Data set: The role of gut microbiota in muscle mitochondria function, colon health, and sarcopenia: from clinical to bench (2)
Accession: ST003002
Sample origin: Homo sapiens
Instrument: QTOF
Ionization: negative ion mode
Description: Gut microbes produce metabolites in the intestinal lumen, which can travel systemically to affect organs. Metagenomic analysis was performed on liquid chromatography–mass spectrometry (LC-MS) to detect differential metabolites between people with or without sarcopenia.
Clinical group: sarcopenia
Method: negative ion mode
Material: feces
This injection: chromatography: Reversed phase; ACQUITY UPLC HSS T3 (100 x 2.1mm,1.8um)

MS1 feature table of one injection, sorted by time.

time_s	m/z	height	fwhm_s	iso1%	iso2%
167	239.008	7.4e2	3	-	-
167	489.969	5.8e2	2	-	-
167	368.911	5.0e2	3	-	-
167	257.060	5.0e2	3	-	-
167	370.909	4.9e2	2	-	-
167	339.895	3.6e2	2	-	-
167	115.041	3.5e2	3	-	-
168	151.040	1.4e3	4	-	-
168	385.090	1.3e3	2	-	-
168	361.092	1.3e3	3	-	-
168	300.999	9.6e2	3	-	-
168	266.028	8.6e2	3	-	-
168	487.973	8.0e2	2	-	-
168	577.133	7.3e2	5	-	-
168	122.037	6.6e2	4	-	-
168	365.936	6.5e2	4	-	-
168	401.902	6.4e2	3	-	-
168	281.993	6.3e2	3	-	-
168	119.050	6.1e2	3	-	-
168	306.923	4.5e2	2	-	-
168	217.027	3.7e2	3	-	-
168	271.953	3.5e2	2	-	-
168	339.039	3.4e2	2	-	-
168	363.941	2.8e2	6	-	-
168	279.019	5.4e2	2	-	-
168	403.900	4.6e2	3	-	-
168	367.933	4.1e2	3	-	-
168	983.992	2.9e2	9	-	-
168	285.946	2.9e2	2	-	-
169	343.197	6.3e2	4	-	-
169	187.098	5.4e2	48	-	-
169	193.816	3.6e2	27	-	-
169	1036.993	2.4e2	5	-	-
169	194.045	6.7e2	3	-	-
169	199.098	4.1e2	4	-	-
170	301.165	6.2e2	3	-	-
170	316.186	5.7e2	6	-	-
170	145.051	4.8e2	2	-	-
170	220.848	2.8e2	6	-	-
171	486.256	9.7e2	4	-	-
171	369.027	5.0e2	5	-	-
171	198.907	3.9e2	11	-	-
171	163.004	2.9e2	10	-	-
171	253.108	6.1e2	3	-	-
171	201.077	3.4e2	2	-	-
172	417.131	4.6e2	3	-	-
172	444.150	4.6e2	2	-	-
172	371.043	3.6e2	2	-	-
172	203.833	3.4e2	6	-	-
172	300.192	3.0e2	3	-	-
172	358.198	7.9e2	4	-	-
172	245.895	3.5e2	9	-	-
172	214.880	3.5e2	5	-	-
172	286.177	2.9e2	3	-	-
173	347.091	8.2e2	3	-	-
173	165.912	5.2e2	13	-	-
173	130.944	3.3e2	9	-	-
173	201.026	2.5e2	2	-	-
173	269.060	7.1e2	3	-	-
174	197.903	5.3e2	124	-	-
174	232.975	3.5e2	14	-	-
174	311.113	6.4e2	4	-	-
175	309.098	4.8e2	4	-	-
175	97.961	2.9e2	14	-	-
175	243.897	5.3e2	15	-	-
175	195.933	5.1e2	13	-	-
175	393.892	3.7e2	31	-	-
176	167.035	4.9e2	4	-	-
176	955.969	3.3e2	22	-	-
176	254.949	3.2e2	7	-	-
176	352.067	8.1e2	3	-	-
176	325.048	7.3e2	4	-	-
176	215.083	5.4e2	2	-	-
176	451.909	5.2e2	2	-	-
176	449.911	4.6e2	3	-	-
176	203.886	4.4e2	12	-	-
176	189.858	4.4e2	15	-	-
176	181.839	3.5e2	5	-	-
177	413.936	5.8e2	3	-	-
177	349.092	4.3e2	2	-	-
177	145.862	3.8e2	12	-	-
177	261.088	3.1e2	7	-	-
177	177.845	7.7e2	13	-	-
177	287.056	6.0e2	4	-	-
177	379.139	5.6e2	2	-	-
178	363.144	5.4e2	3	-	-
178	344.182	4.7e2	3	-	-
178	206.046	4.7e2	2	-	-
178	252.087	4.5e2	2	-	-
178	261.124	3.5e2	2	-	-
178	170.884	5.5e2	13	-	-
178	201.835	5.1e2	27	-	-
178	305.068	3.4e2	4	-	-
178	319.083	3.2e2	2	-	-
179	201.889	7.8e2	14	-	-
179	236.093	5.9e2	2	-	-
179	195.067	6.3e2	3	-	-
180	223.846	6.2e2	14	-	-
180	201.025	3.9e2	4	-	-
180	167.072	2.5e2	2	-	-
